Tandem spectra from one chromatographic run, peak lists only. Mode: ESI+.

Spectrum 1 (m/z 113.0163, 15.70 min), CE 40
65.0814;12
83.0605;20
89.0020;61
98.0073;100
99.0060;67

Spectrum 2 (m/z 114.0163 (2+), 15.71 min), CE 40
71.0291;21
72.0810;14
73.0763;20
74.0599;20
80.0344;14
82.5372;13
83.0603;96
90.0008;71
91.0006;100
99.0063;57
100.0062;54
108.0116;14
119.9574;14
121.9663;14

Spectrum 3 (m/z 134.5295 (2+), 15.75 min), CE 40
90.0007;54
91.0007;25
99.0059;100
100.0058;48
101.5088;27
102.5085;18
108.0114;11
109.0113;10
110.5140;10
111.5136;7
119.9572;17
120.9657;9
121.9570;7
137.9675;18

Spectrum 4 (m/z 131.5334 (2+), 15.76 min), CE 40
88.0043;59
89.0020;14
97.0095;100
97.5116;4
98.0072;25
99.5120;25
100.5099;5
106.0146;15
108.5174;12
115.9641;22
116.9722;8
117.9595;5
133.9744;14
138.9797;4

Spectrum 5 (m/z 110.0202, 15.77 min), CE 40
74.9976;12
84.0030;10
87.0040;90
88.0042;78
96.0095;10
97.0095;100
104.8561;7
106.0147;12

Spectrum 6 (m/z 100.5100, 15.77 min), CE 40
59.0607;27
60.0447;100

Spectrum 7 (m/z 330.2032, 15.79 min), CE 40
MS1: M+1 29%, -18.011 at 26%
83.0602;51
121.9718;28
124.0868;100
165.1134;32

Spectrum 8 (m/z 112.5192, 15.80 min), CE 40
83.0605;31
88.0046;8
89.0020;52
96.1128;6
98.0074;100
107.0125;13

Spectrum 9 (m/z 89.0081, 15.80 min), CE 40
70.0653;100
72.0445;15
72.0808;23

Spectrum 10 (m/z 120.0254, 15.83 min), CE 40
59.0606;24
60.0446;100
93.0446;45

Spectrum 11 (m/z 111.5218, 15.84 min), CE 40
55.0079;6
55.9693;6
69.0758;6
81.1058;6
88.0043;69
89.0021;38
97.0095;100
98.0073;48
106.0150;27

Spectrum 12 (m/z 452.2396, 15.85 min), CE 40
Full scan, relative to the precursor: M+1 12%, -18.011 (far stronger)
59.0315;7
61.0108;12
75.0263;12
75.0886;7
77.0418;83
79.0210;27
86.0967;8
91.0575;38
93.0368;48
260.8365;6
270.0996;6
385.7574;7
452.2405;100

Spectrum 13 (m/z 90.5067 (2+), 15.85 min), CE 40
53.8011;34
62.0939;35
92.0761;100
94.4239;39
141.1602;37

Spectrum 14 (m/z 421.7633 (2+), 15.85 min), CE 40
71.0730;11
86.0966;100
109.1014;19
125.0003;27
127.1118;23
131.0003;20
149.0235;21
163.0159;26
174.9903;9
184.0735;31
189.0053;32
337.1668;21
506.3629;66
507.3672;9

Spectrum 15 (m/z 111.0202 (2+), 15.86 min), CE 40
68.6008;6
87.0040;9
88.0043;83
88.5033;10
89.0018;7
97.0096;100
98.0073;32
112.9045;7
115.9639;36
116.9721;9
117.9595;7
133.9745;14

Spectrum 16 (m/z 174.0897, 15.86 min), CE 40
64.8963;55
92.0422;57
92.0817;55
92.9035;66
151.9404;100

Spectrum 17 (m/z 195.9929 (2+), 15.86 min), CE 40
51.9404;24
67.9353;18
68.9427;19
85.9451;17
92.0830;52
95.0492;20
102.9482;55
125.9647;66
126.9725;19
143.9754;24
149.9617;20
153.9603;18
155.9742;100
178.9910;21

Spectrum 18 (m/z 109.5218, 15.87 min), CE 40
68.0496;3
69.0447;14
71.9403;8
72.9372;3
74.9977;31
77.9986;2
84.0027;14
87.0041;100
96.0093;23
98.0137;9

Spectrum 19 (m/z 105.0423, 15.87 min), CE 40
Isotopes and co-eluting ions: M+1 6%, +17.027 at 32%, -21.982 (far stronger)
60.0810;7
64.0160;100
70.0486;7
96.1154;5
105.0451;70

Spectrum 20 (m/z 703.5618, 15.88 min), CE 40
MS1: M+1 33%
71.9534;11
86.0963;21
91.0576;22
153.0549;12
157.9843;13
168.0511;12
184.0742;13
264.1043;12
335.2180;17
645.6884;16
703.5635;100

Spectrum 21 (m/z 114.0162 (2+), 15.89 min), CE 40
71.0291;43
74.0601;22
80.0344;19
83.0605;50
90.0006;88
91.0008;40
99.0063;100
100.0058;65
108.0112;10
119.9574;23
121.9571;12
121.9661;11
137.9679;15
166.2028;11

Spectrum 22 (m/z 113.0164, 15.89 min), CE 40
51.0567;10
83.0603;21
89.0021;66
98.0074;100
99.0060;27
107.0128;24

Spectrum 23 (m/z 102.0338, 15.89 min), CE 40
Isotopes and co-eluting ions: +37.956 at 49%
59.0606;31
60.0448;100
61.0399;9
61.0480;5

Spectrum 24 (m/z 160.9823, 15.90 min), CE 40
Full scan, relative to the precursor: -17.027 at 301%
51.9784;41
74.8929;38
103.9844;41
119.0607;51
120.0554;100

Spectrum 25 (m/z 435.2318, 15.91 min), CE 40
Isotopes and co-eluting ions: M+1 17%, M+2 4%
59.0314;25
61.0107;27
73.0469;12
75.0262;24
77.0418;100
78.0414;10
79.0210;33
86.0966;11
91.0576;54
93.0368;62
95.0159;9
105.0730;8
411.2126;12
412.2151;6

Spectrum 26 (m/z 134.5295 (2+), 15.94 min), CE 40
90.0008;57
91.0006;39
99.0060;100
100.0058;56
101.5085;34
102.5085;20
108.0114;12
110.5139;15
111.5136;9
119.9573;17
120.9653;10
121.9570;11
137.9673;17
139.9673;10

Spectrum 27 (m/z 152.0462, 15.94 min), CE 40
78.9988;6
88.0043;87
89.0021;21
97.0095;100
98.0072;26
100.0142;4
106.0146;9
111.0201;13
112.0177;3
115.9638;28
116.9719;9
117.9593;7
133.9744;17
138.9797;6

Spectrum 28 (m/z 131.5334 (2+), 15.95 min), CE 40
88.0043;57
89.0021;13
97.0096;100
97.5117;4
98.0072;23
99.5121;23
100.5100;5
106.0146;15
108.5175;12
115.9638;21
116.9720;9
117.9596;4
133.9745;15
138.9798;4

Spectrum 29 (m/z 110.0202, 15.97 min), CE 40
53.0555;10
62.9174;8
74.9976;12
87.0040;100
88.0041;79
91.9600;11
97.0096;82
106.0151;23

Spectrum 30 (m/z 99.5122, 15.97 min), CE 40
55.0546;31
56.0497;81
57.0449;32
58.0655;63
72.0443;100
82.0654;27
83.0853;30

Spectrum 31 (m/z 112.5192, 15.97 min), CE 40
63.0067;6
73.0133;7
83.0604;50
89.0017;47
98.0072;100
99.0061;13
107.0125;7

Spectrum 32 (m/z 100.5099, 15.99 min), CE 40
59.0607;30
60.0447;100

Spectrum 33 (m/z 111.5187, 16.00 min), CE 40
88.0042;62
89.0017;10
97.0095;100
98.0072;59
106.0151;15

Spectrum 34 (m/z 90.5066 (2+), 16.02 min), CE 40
56.2120;100
57.5914;86

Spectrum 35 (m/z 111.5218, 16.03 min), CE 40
88.0041;100
89.0018;30
92.0765;37
94.9226;7
97.0095;98
98.0073;66
106.0147;26

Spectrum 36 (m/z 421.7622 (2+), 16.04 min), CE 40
67.0544;11
71.0729;23
86.0964;100
116.9839;11
125.0001;33
131.0006;11
140.9843;7
163.0150;22
174.9896;22
184.0733;35
189.0050;29
337.1674;18
506.3611;82
507.3622;32

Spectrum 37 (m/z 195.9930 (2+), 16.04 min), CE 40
51.9402;20
68.9429;54
84.9372;16
85.9454;21
95.0490;20
125.9638;53
126.9724;16
131.9754;14
132.9586;17
143.9746;15
149.9620;20
153.9594;15
155.9741;100
178.9902;27

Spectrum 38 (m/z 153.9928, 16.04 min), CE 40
59.9307;6
79.9967;4
89.0020;62
90.0007;18
98.0072;100
99.0059;20
101.0115;6
107.0125;10
112.0178;10
117.9594;23
118.9677;10
119.9574;7
135.9702;16
137.9675;4

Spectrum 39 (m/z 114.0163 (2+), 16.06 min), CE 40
52.1366;12
65.5983;12
71.0293;20
74.0603;12
80.0344;12
83.0603;27
90.0011;50
90.5022;17
91.0008;74
99.0059;100
100.0060;29
101.5086;14
119.9573;21
121.9566;16

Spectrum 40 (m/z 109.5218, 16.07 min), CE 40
65.9924;5
69.0447;9
71.9403;9
72.9370;5
74.9976;28
77.9988;6
84.0030;16
86.0062;3
87.0039;100
90.9476;2
96.0093;26
98.0134;12

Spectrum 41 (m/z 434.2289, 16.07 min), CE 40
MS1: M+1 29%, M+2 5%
59.0313;24
61.0106;26
62.9900;6
73.0469;11
75.0262;24
77.0417;100
79.0209;29
86.0963;14
91.0573;50
93.0367;59
95.0158;9
100.0575;7
105.0730;8
411.2145;18

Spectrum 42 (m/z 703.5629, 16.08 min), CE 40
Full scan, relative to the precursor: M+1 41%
59.0491;10
86.0960;12
91.0572;12
124.9998;12
145.0257;11
184.0734;24
339.9887;12
415.9591;10
518.4706;10
553.4208;11
703.5673;100

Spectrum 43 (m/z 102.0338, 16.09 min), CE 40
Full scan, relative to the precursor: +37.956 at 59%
59.0607;29
60.0447;100
61.0398;7
61.0479;5

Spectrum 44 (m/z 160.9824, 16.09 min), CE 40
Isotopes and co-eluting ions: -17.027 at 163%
57.9356;51
120.0560;100

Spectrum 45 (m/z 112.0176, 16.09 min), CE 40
88.0043;55
89.0018;18
97.0095;100
98.0070;70

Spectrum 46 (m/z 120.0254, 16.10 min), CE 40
60.0445;100
91.0591;16
94.0398;18

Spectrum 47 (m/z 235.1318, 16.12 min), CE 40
74.9124;97
125.1237;80
183.9373;94
185.1284;90
206.7949;100

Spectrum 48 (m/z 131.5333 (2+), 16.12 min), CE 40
88.0041;60
89.0020;16
97.0096;100
97.5114;4
98.0072;27
99.5121;22
100.5100;6
106.0146;15
108.5175;13
115.9638;22
116.9719;9
117.9594;5
133.9744;14
138.9797;4

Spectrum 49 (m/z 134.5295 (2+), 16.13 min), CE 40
90.0006;45
91.0005;33
99.0060;100
100.0058;52
101.5087;21
102.5083;17
108.0114;13
109.0109;8
110.5143;9
119.9572;17
120.9651;8
121.9572;9
137.9674;14
139.9671;8

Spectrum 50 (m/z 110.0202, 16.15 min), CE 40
69.0449;13
74.9976;13
84.0031;10
87.0042;41
88.0043;60
96.0095;7
97.0095;100
106.0146;8

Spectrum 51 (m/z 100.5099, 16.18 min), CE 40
59.0606;27
60.0448;100

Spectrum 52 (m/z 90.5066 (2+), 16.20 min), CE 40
55.7755;83
56.7932;92
57.2189;90
58.4420;97
128.4697;100

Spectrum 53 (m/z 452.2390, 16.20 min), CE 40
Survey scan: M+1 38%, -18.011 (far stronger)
59.0316;13
61.0106;15
62.9901;6
75.0262;22
77.0417;100
79.0210;25
91.0577;42
92.0761;26
93.0369;48
100.0576;9
413.2192;7
435.1014;7
452.2406;82

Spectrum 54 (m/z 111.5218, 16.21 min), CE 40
88.0041;72
89.0019;17
97.0096;100
98.0071;53
106.0154;8

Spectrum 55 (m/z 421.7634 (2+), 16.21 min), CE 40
71.0746;14
71.0858;15
86.0965;100
124.9998;24
127.1119;16
131.0001;27
142.9994;16
163.0158;24
166.5141;15
173.2668;15
189.0060;29
506.3603;78
507.3669;22
769.7307;15

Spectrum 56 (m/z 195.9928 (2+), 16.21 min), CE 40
51.1770;17
51.9404;17
67.9348;18
68.9427;38
96.3173;16
102.9482;62
107.6055;16
125.9638;23
134.9035;15
135.0817;18
143.9748;34
155.9750;100
178.9910;24
265.4120;17

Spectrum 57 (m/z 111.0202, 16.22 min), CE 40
84.9456;5
88.0043;68
89.0018;5
97.0095;100
98.0069;22

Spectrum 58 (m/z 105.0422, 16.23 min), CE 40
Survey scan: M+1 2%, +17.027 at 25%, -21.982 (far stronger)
58.0655;8
61.0396;5
64.0159;100
66.8960;6
105.0448;71

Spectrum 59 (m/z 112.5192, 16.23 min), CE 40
89.0020;69
97.0096;6
98.0072;100
99.0059;9

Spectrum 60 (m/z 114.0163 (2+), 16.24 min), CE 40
71.0293;36
72.0445;17
74.0599;22
80.0347;18
83.0605;59
90.0006;81
91.0008;66
92.0753;35
99.0061;100
100.0062;72
101.5086;25
108.0115;19
119.9568;28
179.4362;17

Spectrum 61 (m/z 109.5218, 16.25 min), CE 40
68.0498;4
69.0447;14
71.9402;8
72.9371;6
74.9977;28
84.0027;19
86.0065;5
87.0039;100
90.9478;2
96.0094;26
98.0138;12

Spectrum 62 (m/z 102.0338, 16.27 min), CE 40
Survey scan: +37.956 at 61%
59.0607;26
60.0447;100
61.0398;6
61.0479;5

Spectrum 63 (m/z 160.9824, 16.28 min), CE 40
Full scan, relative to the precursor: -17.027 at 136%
61.0318;38
116.9956;40
119.9426;42
120.0558;100
134.0713;41

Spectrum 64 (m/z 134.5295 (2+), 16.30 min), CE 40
90.0006;48
91.0005;26
99.0060;100
100.0058;58
101.5087;23
102.5083;17
108.0115;16
110.5138;10
111.5139;9
119.9573;18
120.9652;8
121.9571;10
137.9674;14
139.9672;9

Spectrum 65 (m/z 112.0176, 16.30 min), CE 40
88.0041;75
89.0021;79
89.9240;14
97.0095;100
98.0070;68

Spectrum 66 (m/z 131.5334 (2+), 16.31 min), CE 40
88.0043;62
89.0021;15
97.0095;100
97.5116;5
98.0072;26
99.5121;24
100.5099;6
106.0146;14
108.5174;13
115.9638;23
116.9719;9
117.9593;5
133.9744;15
138.9797;5

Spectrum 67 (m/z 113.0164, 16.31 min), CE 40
83.0605;55
89.0021;52
90.0012;12
98.0073;100
99.0060;28

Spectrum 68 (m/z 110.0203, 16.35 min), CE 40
71.9402;6
74.9976;7
84.0027;7
87.0039;36
88.0041;75
97.0095;100

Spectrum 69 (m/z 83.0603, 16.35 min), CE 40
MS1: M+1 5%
56.0499;65
83.0605;100

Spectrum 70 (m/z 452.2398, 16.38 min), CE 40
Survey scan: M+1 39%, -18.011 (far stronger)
59.0313;10
61.0107;22
73.0469;5
75.0262;11
77.0417;100
79.0209;22
85.0281;5
91.0574;33
93.0368;62
100.0577;7
120.0335;5
218.2715;4
318.6935;5
452.2370;70

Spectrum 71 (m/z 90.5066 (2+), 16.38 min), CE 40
56.5665;37
92.0836;100
106.6026;37
112.3168;48
136.8353;47
154.9162;37
180.0518;45

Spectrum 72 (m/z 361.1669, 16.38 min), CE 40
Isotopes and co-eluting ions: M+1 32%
75.0264;71
79.7250;76
97.7938;95
131.0728;94
155.0002;100
206.5890;76
210.5294;93

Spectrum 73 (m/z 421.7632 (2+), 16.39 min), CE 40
71.0731;22
71.0855;21
86.0966;100
124.9997;25
131.0002;24
140.9843;10
149.0231;83
163.0162;17
174.9897;22
184.0735;26
189.0052;27
337.1678;11
506.3608;65
507.3617;10

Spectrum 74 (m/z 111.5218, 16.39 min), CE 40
88.0042;60
89.0021;36
97.0094;100
98.0070;52
106.0147;10

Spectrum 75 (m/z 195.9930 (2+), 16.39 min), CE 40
68.9427;26
72.9372;17
85.9457;25
92.0765;79
102.9486;39
125.9643;33
126.9718;18
131.9511;20
149.9621;65
153.9593;18
155.9744;100
167.0705;17
178.9910;27
249.1324;17

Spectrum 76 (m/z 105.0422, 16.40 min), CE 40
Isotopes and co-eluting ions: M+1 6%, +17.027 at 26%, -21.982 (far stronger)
50.0287;5
58.0653;9
64.0160;100
105.0448;57

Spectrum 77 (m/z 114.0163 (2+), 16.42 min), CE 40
54.0343;21
71.0293;20
74.0602;20
77.9712;15
83.0605;62
90.0009;60
91.0011;32
99.0062;100
100.0062;83
119.9567;18
121.9577;16
121.9656;17
127.9203;17
160.7412;14

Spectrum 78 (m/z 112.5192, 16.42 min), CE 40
83.0605;21
89.0019;45
89.8813;6
90.0006;7
97.0095;5
98.0073;100
99.0060;9

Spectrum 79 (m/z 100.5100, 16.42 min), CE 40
59.0606;24
60.0448;100

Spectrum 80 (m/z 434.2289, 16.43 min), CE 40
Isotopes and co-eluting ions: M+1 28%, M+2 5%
59.0313;27
61.0107;27
62.9898;6
73.0470;11
75.0261;28
77.0417;100
79.0209;28
86.0963;15
91.0575;59
93.0367;61
95.0161;8
105.0730;10
184.0731;6
411.2124;23

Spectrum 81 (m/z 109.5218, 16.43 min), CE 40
65.9927;3
69.0450;14
71.9404;8
72.9372;3
74.9976;35
77.9987;4
84.0028;14
86.0062;3
87.0039;100
90.9477;3
96.0094;27
98.0133;17

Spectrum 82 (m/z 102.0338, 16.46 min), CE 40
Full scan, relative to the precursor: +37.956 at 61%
59.0606;28
60.0447;100
61.0398;6
61.0479;5

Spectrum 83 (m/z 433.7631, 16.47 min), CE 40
59.0314;27
61.0107;28
62.9901;7
73.0469;13
75.0262;24
77.0418;100
79.0210;29
86.0964;13
91.0575;60
93.0367;60
95.0160;8
100.0574;7
105.0730;12
411.2143;24

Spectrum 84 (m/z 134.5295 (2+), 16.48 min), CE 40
90.0008;58
91.0006;29
99.0059;100
100.0058;60
101.5086;20
102.5082;15
108.0114;13
110.5138;14
111.5139;9
119.9571;21
120.9653;9
121.9566;11
137.9671;14
139.9670;9

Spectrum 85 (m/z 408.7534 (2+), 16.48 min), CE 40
86.0960;100
108.7785;61
116.8758;64
184.0741;77
210.1405;73
217.0397;85
241.0361;77
261.7435;69
262.3404;79
276.8331;68
327.3368;73
454.7510;77

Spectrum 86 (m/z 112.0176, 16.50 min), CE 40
88.0040;57
89.0018;27
97.0098;100
98.0073;69

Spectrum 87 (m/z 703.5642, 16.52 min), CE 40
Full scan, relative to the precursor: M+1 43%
86.0963;73
91.0575;67
92.0145;18
128.9558;17
184.0733;92
303.1516;19
382.0256;18
401.0713;21
703.5643;100

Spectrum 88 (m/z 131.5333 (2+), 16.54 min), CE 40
88.0043;64
89.0021;15
97.0095;100
97.5115;5
98.0072;29
99.5120;25
100.5100;7
106.0146;15
107.0123;5
108.5174;13
115.9638;22
116.9718;9
117.9594;4
133.9744;15

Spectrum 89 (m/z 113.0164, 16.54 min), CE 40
89.0021;60
90.0005;13
98.0075;100
99.0059;27

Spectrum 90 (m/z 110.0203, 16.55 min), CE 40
69.0447;12
74.9976;12
84.0036;8
87.0040;50
88.0043;60
96.0095;16
97.0095;100
106.0149;14

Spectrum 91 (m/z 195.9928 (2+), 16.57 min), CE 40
51.9405;27
67.9351;27
68.9429;21
84.9378;27
92.0761;75
102.9483;50
119.9511;28
125.9641;33
143.9753;43
149.9621;27
155.9744;100
178.9902;38
330.3864;23
369.7038;22

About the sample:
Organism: Canis lupus familiaris
Mass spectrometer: Thermo Q Exactive Orbitrap
Material: serum
Run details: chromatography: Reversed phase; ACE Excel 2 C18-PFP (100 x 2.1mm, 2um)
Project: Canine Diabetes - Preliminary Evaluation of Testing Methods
